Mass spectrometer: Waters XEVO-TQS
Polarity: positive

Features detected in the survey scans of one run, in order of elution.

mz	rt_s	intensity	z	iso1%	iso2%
138.583	8	3.5e6	-	-	-
142.807	8	2.5e6	-	-	-
181.082	9	2.9e6	-	-	-
138.711	10	2.4e6	-	-	-
139.223	10	1.9e6	-	-	-
177.498	10	1.6e6	-	-	-
180.506	11	3.7e6	-	-	-
471.474	11	2.1e6	-	-	-
163.289	11	1.9e6	-	-	-
471.410	11	1.8e6	-	-	-
465.329	12	3.5e6	-	-	-
465.969	12	3.4e6	-	-	-
147.032	12	3.4e6	-	-	-
465.841	12	3.3e6	-	-	-
279.266	12	2.6e6	-	-	-
471.666	12	2.3e6	-	-	-
471.538	12	2.1e6	-	-	-
139.159	12	1.6e6	-	-	-
174.170	14	3.0e6	-	-	-
159.385	14	2.1e6	-	-	-
176.282	14	1.8e6	-	-	-
132.503	15	3.8e6	-	-	-
191.515	15	2.7e6	-	-	-
121.558	15	2.0e6	-	-	-
121.174	15	1.6e6	-	-	-
217.245	15	1.4e6	-	-	-
138.903	16	3.1e6	-	-	-
149.464	16	2.1e6	-	-	-
149.336	16	1.9e6	-	-	-
120.278	16	1.5e6	-	-	-
217.949	16	1.5e6	-	-	-
226.654	17	2.5e6	-	-	-
183.771	17	2.3e6	-	-	-
160.153	17	2.2e6	-	-	-
162.329	17	1.6e6	-	-	-
161.369	18	2.8e6	-	-	-
256.993	18	2.1e6	-	-	-
146.584	19	2.0e6	-	-	-
227.358	19	2.0e6	-	-	-
143.255	19	2.0e6	-	-	-
194.844	19	1.9e6	-	-	-
227.294	19	1.3e6	-	-	-
160.089	21	2.4e6	-	-	-
216.733	21	2.2e6	-	-	-
120.342	21	1.2e6	-	-	-
162.073	22	2.6e6	-	-	-
217.757	22	2.2e6	-	-	-
218.013	22	2.1e6	-	-	-
138.711	22	2.0e6	-	-	-
139.095	23	2.6e6	-	-	-
256.353	23	2.3e6	-	-	-
180.762	23	2.2e6	-	-	-
137.495	23	2.0e6	-	-	-
178.906	23	2.0e6	-	-	-
202.012	23	1.7e6	-	-	-
173.658	23	1.5e6	-	-	-
121.622	24	3.6e6	-	-	-
133.271	24	2.1e6	-	-	-
177.882	24	2.0e6	-	-	-
110.805	24	1.9e6	-	-	-
138.199	24	1.8e6	-	-	-
179.034	24	1.7e6	-	-	-
111.189	24	1.6e6	-	-	-
121.494	24	1.6e6	-	-	-
120.470	24	1.6e6	-	-	-
137.431	25	3.1e6	-	-	-
110.869	25	2.2e6	-	-	-
202.396	25	2.1e6	-	-	-
142.551	25	2.0e6	-	-	-
141.655	25	1.7e6	-	-	-
177.818	25	1.7e6	-	-	-
118.613	25	1.6e6	-	-	-
173.530	25	1.6e6	-	-	-
217.885	25	1.3e6	-	-	-
173.722	25	1.3e6	-	-	-
256.609	26	2.8e6	-	-	-
202.588	26	2.5e6	-	-	-
178.842	26	2.5e6	-	-	-
256.673	26	2.3e6	-	-	-
227.230	26	2.3e6	-	-	-
132.375	26	2.1e6	-	-	-
176.282	27	2.2e6	-	-	-
139.735	27	2.0e6	-	-	-
173.594	27	1.8e6	-	-	-
120.918	28	3.1e6	-	-	-
217.117	28	1.9e6	-	-	-
216.605	28	1.8e6	-	-	-
428.590	28	1.7e6	-	-	-
177.754	28	1.7e6	-	-	-
178.778	28	1.6e6	-	-	-
194.780	28	1.6e6	-	-	-
111.125	29	2.6e6	-	-	-
226.526	29	2.5e6	-	-	-
146.904	29	2.1e6	-	-	-
143.063	29	2.1e6	-	-	-
218.333	29	1.9e6	-	-	-
120.278	29	1.7e6	-	-	-
217.565	29	1.6e6	-	-	-
161.561	29	1.5e6	-	-	-
159.833	30	2.8e6	-	-	-
